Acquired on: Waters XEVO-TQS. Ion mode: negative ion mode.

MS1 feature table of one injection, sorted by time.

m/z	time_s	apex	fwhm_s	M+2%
202.932	402	8.6e5	18	-
164.713	402	8.4e5	42	-
173.612	402	5.8e5	34	-
151.141	402	5.2e5	24	-
116.634	404	1.5e6	47	-
195.826	404	1.2e6	21	-
140.898	404	1.1e6	47	-
232.956	404	6.9e5	29	-
255.105	404	6.1e5	37	-
195.634	404	4.9e5	21	-
94.995	407	3.5e6	13	-
195.058	407	3.3e6	11	-
194.994	407	2.9e6	11	-
194.866	407	1.8e6	32	-
234.748	407	9.1e5	29	-
255.617	407	7.1e5	21	-
208.757	407	5.4e5	21	-
233.020	407	4.6e5	40	-
94.611	410	3.1e6	16	-
94.739	410	2.5e6	13	-
195.122	410	1.9e6	18	-
194.353	410	1.4e6	13	-
273.413	410	1.1e6	16	-
254.849	410	1.1e6	21	-
140.578	410	7.3e5	34	-
106.007	412	1.7e6	16	-
174.700	412	1.7e6	29	-
62.152	412	1.5e6	29	-
164.649	412	1.5e6	18	-
106.135	412	1.3e6	26	-
105.943	412	1.2e6	18	-
174.444	412	1.1e6	16	-
238.781	412	8.5e5	34	-
166.442	412	7.2e5	21	-
190.640	412	6.0e5	16	-
266.820	412	5.1e5	21	-
154.598	415	2.1e6	29	-
166.698	415	1.5e6	24	-
173.868	415	9.2e5	18	-
114.650	415	7.9e5	34	-
273.797	415	7.8e5	16	-
220.664	415	7.0e5	29	-
267.204	415	6.5e5	24	-
78.862	415	4.5e5	18	-
194.930	417	3.2e6	18	-
172.523	417	2.0e6	11	-
61.960	417	1.5e6	26	-
166.890	417	1.5e6	16	-
157.031	417	1.0e6	34	-
178.861	417	6.5e5	18	-
254.721	417	5.8e5	24	-
202.676	417	4.3e5	18	-
293.194	417	4.1e5	16	-
241.150	420	4.7e5	16	-
172.651	423	2.7e6	37	-
174.060	423	9.0e5	18	-
119.259	423	8.7e5	45	-
305.036	423	7.6e5	24	-
200.755	423	6.0e5	37	-
177.005	423	5.4e5	37	-
167.018	425	2.6e6	16	-
165.033	425	7.7e5	24	-
172.907	428	3.5e6	32	-
119.067	428	1.4e6	16	-
105.815	428	1.3e6	8	-
140.642	428	1.1e6	24	-
118.875	428	1.1e6	76	-
197.042	428	9.8e5	42	-
194.545	431	1.8e6	42	-
141.154	431	1.5e6	79	-
94.419	431	9.3e5	21	-
273.029	431	7.4e5	47	-
197.106	431	7.3e5	34	-
172.779	433	3.3e6	21	-
194.353	433	1.4e6	50	-
154.534	433	1.4e6	21	-
201.907	433	1.3e6	16	-
163.753	433	6.8e5	21	-
169.002	433	6.5e5	24	-
94.931	436	2.4e6	26	-
196.722	436	1.6e6	16	-
154.726	436	1.4e6	13	-
191.025	436	8.6e5	32	-
78.798	436	8.0e5	26	-
283.143	436	7.6e5	32	-
200.691	436	7.2e5	29	-
155.110	439	2.7e6	16	-
194.802	439	2.5e6	13	-
194.674	439	2.4e6	66	-
94.483	439	1.8e6	24	-
167.082	439	1.6e6	29	-
196.914	439	1.2e6	34	-
196.594	439	7.2e5	53	-
116.763	441	1.3e6	24	-
196.978	441	1.3e6	32	-
217.720	441	1.1e6	16	-
164.841	441	9.9e5	74	-
210.806	441	7.2e5	16	-
202.932	441	5.6e5	26	-
235.004	441	4.9e5	34	-
201.011	441	4.3e5	16	-
194.930	444	2.3e6	18	-
140.706	444	1.8e6	32	-
166.890	444	1.8e6	26	-
61.832	444	1.1e6	16	-
164.905	444	8.3e5	26	-
141.218	444	7.7e5	37	-
191.281	444	7.4e5	24	-
172.971	446	2.8e6	24	-
175.212	446	1.5e6	11	-
209.077	446	1.1e6	37	-
197.234	446	1.1e6	40	-
122.012	446	8.1e5	13	-
115.034	446	7.2e5	13	-
194.481	449	1.7e6	16	-
196.850	449	1.4e6	24	-
172.459	452	1.9e6	11	-
234.812	452	8.7e5	34	-
196.402	452	7.3e5	16	-
172.523	454	2.4e6	37	-
172.395	454	2.3e6	21	-
173.356	454	1.6e6	11	-
167.210	454	1.1e6	100	-
196.786	454	1.1e6	29	-
155.174	454	1.0e6	18	-
164.009	454	8.7e5	26	-
120.988	454	7.6e5	18	-
194.545	457	2.2e6	16	-
174.828	457	1.5e6	26	-
232.828	457	1.2e6	21	-
154.470	457	8.8e5	47	-
62.216	457	8.0e5	42	-
90.130	457	7.1e5	26	-
293.066	457	6.6e5	32	-
194.417	460	1.4e6	29	-
196.658	460	1.3e6	21	-
105.751	460	1.1e6	16	-
155.046	460	1.0e6	32	-
174.508	460	8.1e5	71	-
178.093	460	7.2e5	21	-
173.676	460	6.8e5	29	-
119.195	460	5.5e5	24	-
94.611	462	2.1e6	24	-
178.989	462	8.3e5	18	-
164.713	462	6.1e5	16	-
164.777	462	5.5e5	34	-
114.586	462	3.9e5	26	-
106.071	465	1.3e6	16	-
160.744	465	1.1e6	13	-
58.439	465	1.1e6	18	-
174.060	465	8.3e5	21	-
150.245	465	7.7e5	13	-
273.989	465	7.5e5	29	-
216.503	467	2.1e6	21	-
194.738	467	2.0e6	26	-
134.944	467	1.6e6	21	-
122.140	467	1.0e6	21	-
191.089	467	8.5e5	34	-
254.849	467	7.6e5	24	-
221.113	467	5.2e5	32	-
195.058	470	2.1e6	16	-
221.177	470	1.3e6	18	-
200.627	470	1.0e6	32	-
273.925	470	8.3e5	24	-
166.378	470	7.5e5	53	-
116.955	473	2.1e6	18	-
166.762	473	1.7e6	40	-
61.832	473	1.1e6	24	-
116.378	473	7.0e5	18	-
149.733	473	5.4e5	21	-
173.100	475	2.3e6	18	-
117.019	475	1.7e6	40	-
195.250	475	1.5e6	45	-
135.969	475	8.3e5	29	-
78.670	475	4.8e5	21	-
175.148	478	1.3e6	21	-
121.052	478	1.1e6	24	-
175.084	478	1.0e6	55	-
268.996	478	1.0e6	26	-
173.356	478	9.9e5	37	-
190.576	478	7.8e5	11	-
200.691	478	6.0e5	21	-
218.232	478	5.5e5	16	-
140.514	478	5.3e5	40	-
232.956	481	1.4e6	16	-
233.084	481	1.2e6	47	-
196.146	481	1.1e6	21	-
232.635	481	8.8e5	18	-
199.091	481	8.2e5	16	-
178.605	481	6.4e5	11	-
258.754	481	6.1e5	26	-
232.892	481	5.9e5	32	-
195.058	483	2.7e6	11	-
141.282	483	1.5e6	16	-
96.660	483	1.4e6	18	-
166.442	483	1.1e6	24	-
136.865	483	3.6e5	45	-
94.739	486	2.4e6	13	-
94.675	486	1.9e6	13	-
174.444	486	1.8e6	11	-
140.770	486	1.4e6	16	-
190.832	486	1.4e6	16	-
166.570	486	1.1e6	32	-
386.972	486	8.3e5	37	-
65.930	489	1.9e6	32	-
117.211	489	1.8e6	21	-
190.961	489	1.2e6	18	-
304.972	489	1.1e6	13	-
165.161	489	1.0e6	18	-
234.876	489	6.7e5	24	-
178.733	489	6.3e5	18	-
169.066	489	6.2e5	24	-
141.154	491	1.3e6	34	-
118.747	491	1.1e6	8	-
119.067	491	1.1e6	53	-
106.135	491	8.8e5	47	-
204.916	491	7.2e5	16	-
97.108	494	9.4e5	18	-
208.821	494	7.9e5	34	-
217.400	494	7.8e5	40	-
96.852	494	7.4e5	58	-
105.687	494	4.7e5	29	-
166.698	496	1.5e6	16	-
166.762	496	1.1e6	21	-
97.044	496	1.0e6	26	-
273.797	496	4.3e5	26	-
201.011	499	1.4e6	18	-
258.690	499	7.6e5	21	-
116.763	502	3.4e6	13	-
195.058	502	2.3e6	13	-
194.930	502	2.1e6	16	-
116.699	502	2.0e6	13	-
116.634	502	1.6e6	21	-
65.994	502	1.4e6	42	-
66.058	502	1.4e6	21	-
65.866	502	1.4e6	24	-
173.740	502	9.0e5	47	-
65.673	502	8.1e5	37	-
65.737	502	7.3e5	34	-
157.095	502	7.1e5	18	-
220.856	502	5.7e5	24	-
259.010	502	4.1e5	16	-
154.918	504	2.4e6	26	-
194.738	504	1.9e6	37	-
194.545	504	1.4e6	37	-
304.524	504	1.0e6	18	-
226.874	504	7.8e5	16	-
122.012	504	7.8e5	13	-
174.380	504	7.2e5	18	-
132.896	504	6.9e5	26	-
232.892	504	6.0e5	34	-
134.880	504	5.1e5	34	-
194.481	507	1.5e6	42	-
166.890	507	1.3e6	24	-
233.020	507	1.2e6	21	-
117.339	507	1.0e6	32	-
195.314	507	8.1e5	13	-
66.250	507	8.0e5	18	-
195.890	507	5.7e5	18	-
194.674	510	1.9e6	26	-
208.949	510	4.1e5	18	-
155.110	512	1.4e6	18	-
118.939	512	1.3e6	18	-
154.662	512	1.1e6	26	-
82.575	512	8.1e5	29	-
196.786	512	7.6e5	42	-
140.898	515	1.8e6	45	-
154.598	515	1.2e6	45	-
154.790	515	1.2e6	55	-
119.195	515	1.0e6	18	-
233.084	515	9.6e5	16	-
158.695	515	8.3e5	21	-
201.075	515	6.2e5	16	-
234.812	515	5.1e5	42	-
194.994	518	2.2e6	26	-
172.459	518	1.8e6	16	-
197.042	518	1.2e6	21	-
216.567	518	1.2e6	18	-
223.097	518	1.1e6	26	-
210.486	518	4.5e5	21	-
167.018	520	1.6e6	29	-
175.148	520	1.6e6	24	-
106.007	520	1.3e6	24	-
210.038	520	7.9e5	16	-
118.875	520	6.6e5	34	-
98.965	520	4.9e5	18	-
217.336	523	1.5e6	13	-
117.275	523	1.5e6	26	-
141.218	523	1.1e6	69	-
196.594	523	7.4e5	58	-
176.621	523	7.0e5	21	-
111.129	523	5.3e5	16	-
255.105	523	5.1e5	13	-
255.041	525	1.3e6	21	-
232.763	525	9.4e5	42	-
190.768	525	8.1e5	13	-
214.647	525	7.5e5	13	-
386.780	525	5.1e5	21	-
116.570	528	1.9e6	16	-
141.090	528	1.5e6	21	-
196.978	528	1.2e6	21	-
140.578	528	1.1e6	13	-
190.832	528	7.5e5	24	-
232.571	528	6.2e5	47	-
178.925	528	5.9e5	18	-
116.378	528	4.5e5	18	-
118.619	528	4.1e5	34	-
197.170	531	1.3e6	13	-
165.097	531	6.4e5	24	-
232.956	531	5.6e5	40	-
116.955	533	3.5e6	18	-
172.971	533	2.9e6	16	-
217.144	533	2.5e6	16	-
140.642	533	1.5e6	13	-
155.046	533	1.5e6	37	-
140.962	533	1.4e6	29	-
148.644	533	1.1e6	29	-
95.316	533	8.9e5	13	-
83.280	533	5.7e5	26	-
174.636	533	5.2e5	21	-
174.444	533	5.1e5	21	-
116.634	536	1.6e6	34	-
116.506	536	1.5e6	26	-
61.960	536	1.5e6	18	-
232.507	536	9.4e5	24	-
97.172	536	5.6e5	34	-
172.715	539	3.2e6	11	-
164.841	539	1.4e6	24	-
157.095	539	9.3e5	11	-
191.089	539	9.1e5	34	-
255.297	539	8.2e5	26	-
116.891	541	2.7e6	16	-
154.918	541	1.3e6	29	-
237.885	541	7.1e5	16	-
166.442	541	6.2e5	34	-
210.998	541	5.0e5	29	-
167.850	544	7.4e5	42	-
217.400	544	6.6e5	24	-
173.228	547	2.3e6	16	-
255.169	547	1.3e6	16	-
118.747	547	1.0e6	47	-
216.503	547	1.0e6	16	-
157.031	547	6.0e5	18	-
208.885	547	4.6e5	29	-
172.843	549	3.4e6	13	-
175.084	549	1.2e6	11	-
166.826	552	1.8e6	11	-
208.821	552	1.2e6	26	-
200.819	552	1.2e6	34	-
233.212	552	1.1e6	11	-
336.467	552	9.3e5	47	-
72.844	552	9.0e5	21	-
118.811	552	7.6e5	29	-
133.024	552	5.1e5	18	-
305.228	552	4.2e5	37	-
195.058	554	2.3e6	11	-
175.148	554	1.3e6	40	-
154.854	554	1.3e6	47	-
194.609	554	9.9e5	34	-
304.972	554	8.6e5	24	-
258.882	554	7.0e5	21	-
174.060	554	6.6e5	18	-
176.749	554	6.0e5	29	-
118.939	554	5.9e5	21	-
58.439	554	5.3e5	32	-
221.113	554	4.6e5	16	-
224.825	554	4.4e5	29	-
173.164	557	2.5e6	11	-
165.033	557	2.4e6	26	-
140.706	557	2.3e6	21	-
116.699	557	2.1e6	11	-
94.931	557	1.8e6	37	-
119.003	557	1.6e6	18	-
154.982	557	1.4e6	74	-
191.025	557	1.4e6	16	-
167.338	557	9.3e5	24	-
550.579	557	8.1e5	26	-
106.135	557	6.1e5	21	-
177.133	557	4.5e5	24	-
387.164	557	4.3e5	32	-
83.216	557	4.0e5	18	-
66.058	560	1.6e6	21	-
174.828	560	9.8e5	79	-
337.043	560	8.3e5	32	-
94.995	562	2.6e6	11	-
94.867	562	2.5e6	16	-
94.803	562	2.3e6	13	-
94.739	562	1.9e6	47	-
95.188	562	1.9e6	32	-
191.153	562	8.8e5	24	-
68.170	562	6.4e5	16	-
121.052	562	5.4e5	21	-
173.292	565	1.9e6	13	-
292.874	565	7.6e5	21	-
117.083	568	2.6e6	16	-
66.122	568	1.0e6	32	-
232.828	568	7.9e5	32	-
201.075	568	4.0e5	34	-
117.019	570	2.6e6	37	-
216.759	570	1.5e6	42	-
